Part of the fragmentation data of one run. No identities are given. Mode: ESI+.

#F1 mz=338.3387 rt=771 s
strong (>30%): 321.2305 296.1936 296.1683 279.0344 278.1887 278.0757 255.1506 237.1296 218.0001 217.8636 88.1161 84.0878
medium (5-30%): 338.3406 277.9992 210.9918 194.9585 171.1339 159.0018 107.9689 104.9950 102.1288 100.1124 83.0458 59.0617

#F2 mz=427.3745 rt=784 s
strong (>30%): 345.0088 344.9852
medium (5-30%): 88.1120

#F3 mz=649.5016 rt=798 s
strong (>30%): 562.3995
medium (5-30%): 88.1128

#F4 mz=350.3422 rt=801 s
strong (>30%): 350.3418
medium (5-30%): 332.9562 297.9172 88.1127
weak (<5%): 333.0024 315.9311 176.9889 113.0592

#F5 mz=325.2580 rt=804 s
strong (>30%): 264.9922 104.9936 88.1150 80.9511
medium (5-30%): 204.9910 167.0083 127.0840

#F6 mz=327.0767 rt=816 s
strong (>30%): 327.0789 251.0004 174.9919 98.9839

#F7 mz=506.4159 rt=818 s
strong (>30%): 116.1443 88.1121

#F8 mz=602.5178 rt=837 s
strong (>30%): 212.1194 88.1132

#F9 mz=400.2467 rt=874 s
strong (>30%): 400.2499 339.9607 88.1124
medium (5-30%): 339.9919
weak (<5%): 257.9655

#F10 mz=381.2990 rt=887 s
strong (>30%): 381.2933
medium (5-30%): 320.9473 320.9292 260.9523 102.1277
weak (<5%): 260.9627 98.9757

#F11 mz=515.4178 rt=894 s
strong (>30%): 515.4177
medium (5-30%): 455.2150 437.2059 143.0191
weak (<5%): 357.1419 88.1142

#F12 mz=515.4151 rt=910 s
strong (>30%): 515.4158
medium (5-30%): 455.2174 329.2102

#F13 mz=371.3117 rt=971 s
strong (>30%): 59.0633

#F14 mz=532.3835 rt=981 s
strong (>30%): 532.3862 515.4104
medium (5-30%): 329.2130 143.0173

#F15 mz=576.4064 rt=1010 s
strong (>30%): 102.1302

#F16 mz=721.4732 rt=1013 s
strong (>30%): 721.4807
medium (5-30%): 451.2253
weak (<5%): 719.1622 580.5401 59.0608

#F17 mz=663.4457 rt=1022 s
strong (>30%): 576.4186
medium (5-30%): 562.3902 551.3316 495.2641 495.2529

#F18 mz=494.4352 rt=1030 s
strong (>30%): 494.4313 103.1313 102.1283
medium (5-30%): 88.1146

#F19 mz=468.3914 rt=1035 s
strong (>30%): 468.3886
medium (5-30%): 451.3594 283.1720
weak (<5%): 133.0864

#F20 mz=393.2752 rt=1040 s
strong (>30%): 315.9232 280.1623 151.0271 150.0254 149.0232
medium (5-30%): 332.9811 332.9618 281.1634 272.9376 169.0397 168.0389 167.0333
weak (<5%): 332.9510

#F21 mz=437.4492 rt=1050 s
strong (>30%): 377.1914 256.9614 88.1154
medium (5-30%): 392.2874 376.9259 350.3380 317.0507 316.9062

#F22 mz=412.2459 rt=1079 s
strong (>30%): 412.2471 100.1140
medium (5-30%): 291.9422 247.8977 83.0849
weak (<5%): 332.8896 282.9771

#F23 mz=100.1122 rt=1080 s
strong (>30%): 100.1136 83.0871 55.0575

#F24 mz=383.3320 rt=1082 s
strong (>30%): 383.3288 322.9909 172.9800 130.9315
medium (5-30%): 340.9832 339.0313 339.0102 322.9639 280.9472 263.0298 262.9432 262.8993 256.9964 256.9674 242.9812 240.9909 234.9793 219.0160 218.9456 216.9789 202.9709 201.0098 191.0027 180.9773 174.9237 158.9750 158.9038 112.9233

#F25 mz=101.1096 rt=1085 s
strong (>30%): 101.1112 59.0625
medium (5-30%): 84.0890 56.0599 55.0594

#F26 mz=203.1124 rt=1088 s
strong (>30%): 143.0552 101.0085 83.0002
medium (5-30%): 203.1107 143.0174
weak (<5%): 143.0757

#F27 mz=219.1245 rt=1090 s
strong (>30%): 159.0329 98.9760
medium (5-30%): 158.9952
weak (<5%): 54.9888

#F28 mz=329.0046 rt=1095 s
strong (>30%): 329.0049 252.9988 250.9985 174.9914 98.9837
medium (5-30%): 176.9910 88.1116 80.9765
weak (<5%): 154.9286

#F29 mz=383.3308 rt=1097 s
strong (>30%): 383.3313 322.9909
medium (5-30%): 339.0041 278.9715 257.0031 256.9640 218.9468 218.9137 216.9703 202.9690 198.9582 190.9848 180.9763 174.9221 172.9805 158.9611 130.9324 112.9230
weak (<5%): 322.9581 262.9591 262.9275 260.9597 234.9798 202.9569 201.0071 174.9413

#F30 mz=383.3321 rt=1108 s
strong (>30%): 383.3318 322.9903
medium (5-30%): 339.0007 322.9597 278.9714 262.9417 257.0015 256.9643 234.9810 218.9471 216.9731 198.9564 174.9225 172.9803 130.9329 112.9235
weak (<5%): 262.9642 260.9894 260.9653 240.9846 218.9141 202.9680 190.9901 180.9774 174.9463

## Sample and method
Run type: pooled QC
Method: positive mode
Project: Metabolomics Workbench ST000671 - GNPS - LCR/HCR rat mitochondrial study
